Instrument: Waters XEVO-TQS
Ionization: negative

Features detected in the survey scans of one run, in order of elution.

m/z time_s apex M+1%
313.169 540 1.1e7 -
708.578 540 9.4e6 -
297.930 540 9.1e6 -
491.099 540 8.8e6 -
297.866 540 8.5e6 -
212.959 540 7.3e6 -
709.090 540 7.2e6 -
646.287 540 6.8e6 -
396.662 540 6.7e6 -
708.898 540 6.5e6 -
393.460 540 6.4e6 -
393.396 540 6.2e6 -
135.859 542 1.1e7 -
135.795 542 1.1e7 -
298.250 542 9.9e6 -
135.731 542 9.7e6 -
393.332 542 7.3e6 -
646.095 542 7.0e6 -
182.798 542 6.8e6 -
327.576 542 6.7e6 -
135.603 542 6.7e6 -
646.543 542 5.9e6 -
135.923 544 1.0e7 -
298.122 544 1.0e7 -
327.512 544 1.0e7 -
645.071 544 1.0e7 -
313.361 544 9.7e6 -
146.617 544 9.5e6 -
147.258 544 8.9e6 -
645.775 544 8.6e6 -
708.194 544 8.5e6 -
708.642 544 7.8e6 -
763.506 544 7.7e6 -
708.770 544 7.5e6 -
226.598 544 7.0e6 -
126.957 544 6.9e6 -
226.470 544 5.8e6 -
312.849 547 1.0e7 -
212.895 547 9.1e6 -
708.066 547 9.1e6 -
